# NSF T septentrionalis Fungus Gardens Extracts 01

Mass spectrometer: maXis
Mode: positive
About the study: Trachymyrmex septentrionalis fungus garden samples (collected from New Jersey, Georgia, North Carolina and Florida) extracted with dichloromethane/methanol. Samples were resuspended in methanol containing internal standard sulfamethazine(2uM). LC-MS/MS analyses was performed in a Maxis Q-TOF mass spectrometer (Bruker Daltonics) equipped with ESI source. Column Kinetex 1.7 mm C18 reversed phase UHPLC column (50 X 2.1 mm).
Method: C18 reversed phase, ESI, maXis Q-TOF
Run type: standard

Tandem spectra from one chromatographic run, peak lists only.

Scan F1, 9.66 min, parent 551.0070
mz        RA
207.0214  604
227.2042  453
295.2726  525
297.2904  654
313.2876  475
365.9951  503
386.4666  726
432.9631  561
433.9258  654
441.5176  942
459.2894  568
509.9946  999
530.4714  475
533.4795  597
548.3499  539
548.4940  460
549.4012  618
549.4484  511

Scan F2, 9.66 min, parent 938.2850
mz        RA
237.0812  431
239.0856  180
281.0497  223
299.0617  585
300.0607  329
301.0576  226
355.0708  999
355.1549  247
356.0747  216
357.0626  328
359.0318  329
360.0338  218
371.1009  223
429.0919  611
430.0899  321
445.1303  208
603.5271  229
788.0645  172

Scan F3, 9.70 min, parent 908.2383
mz        RA
268.0117  136
283.0492  112
285.0114  126
287.0063  104
299.0640  426
300.0622  154
301.0511  137
355.0681  999
356.0650  216
359.0355  240
371.1044  389
372.0912  112
372.1190  150
415.0377  121
429.0895  355
430.0909  203
431.0829  185
606.5613  140

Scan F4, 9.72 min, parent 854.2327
mz        RA
285.0097  123
299.0623  298
300.0663  190
342.0224  114
355.0705  456
356.0708  446
357.0675  407
358.0711  191
359.0251  311
360.0322  105
361.0284  265
373.1090  97
374.0901  113
429.0901  137
807.9983  999
809.0060  552
810.0094  123
854.2256  293

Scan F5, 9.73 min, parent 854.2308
mz        RA
223.0622  181
285.0101  311
299.0627  288
300.0645  229
301.0643  141
355.0682  911
356.0748  406
357.0692  507
359.0245  341
359.0617  284
360.0291  176
361.0258  165
371.1003  180
429.0937  144
430.0967  153
807.9990  999
809.0098  467
854.2264  330

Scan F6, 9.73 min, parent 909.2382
mz        RA
223.0608  287
225.0415  149
282.0468  115
285.1461  140
299.0652  539
300.0632  106
340.9753  108
354.2423  102
355.0689  999
356.0729  484
357.0679  237
357.1886  147
359.0299  453
362.0237  144
371.1031  126
429.0897  293
430.0905  135
604.1442  138

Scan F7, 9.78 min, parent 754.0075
mz        RA
194.9993  132
225.2082  170
261.1728  102
300.2202  154
335.2990  108
338.3592  98
342.7733  99
359.0102  110
426.2545  127
481.2710  117
536.0125  98
575.4973  182
579.9380  169
580.5438  111
711.3546  101
711.9596  999
712.9705  132
713.9445  315

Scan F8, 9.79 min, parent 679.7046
mz        RA
233.1767  47
239.2402  57
240.2431  51
248.1675  61
325.2723  95
340.3588  999
341.3584  169
536.5585  44
553.3265  40
563.4993  126
564.5190  102
565.5019  42
585.4926  41
597.9417  163
598.0091  48
619.6236  48
622.2997  43
677.4009  59

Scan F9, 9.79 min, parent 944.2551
mz        RA
223.0608  185
237.0812  663
239.0764  413
285.0125  188
299.0607  292
300.0629  272
355.0696  833
356.0705  661
357.0692  999
358.0753  220
359.0279  251
360.0338  204
361.0301  278
372.0989  293
374.0942  174
429.0912  205
431.0865  188
432.0838  199

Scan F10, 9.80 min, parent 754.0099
mz        RA
204.1339  112
245.1309  116
247.2371  142
337.1001  122
391.2103  125
448.9266  112
508.0068  107
523.4630  119
528.3809  107
563.5008  119
575.5084  125
587.5974  115
642.4480  141
711.9542  999
712.9581  293
713.9620  457
747.5051  116
751.5045  122

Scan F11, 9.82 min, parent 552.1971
mz        RA
207.0354  167
223.0627  439
225.0445  598
227.0426  117
239.1028  195
266.9989  254
281.0542  181
285.0103  506
286.0100  139
299.0636  670
300.0639  290
301.0562  131
303.0174  139
341.0198  190
355.0725  999
356.0718  340
359.0334  268
550.6245  254

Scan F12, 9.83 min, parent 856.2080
mz        RA
225.0468  157
285.0152  109
287.0128  160
299.0593  272
300.0624  201
301.0604  123
355.0716  488
356.0717  215
357.0695  483
358.0705  192
360.0294  199
361.0298  201
371.0973  217
373.0945  213
430.0808  95
853.2310  123
854.2384  139
856.2053  999
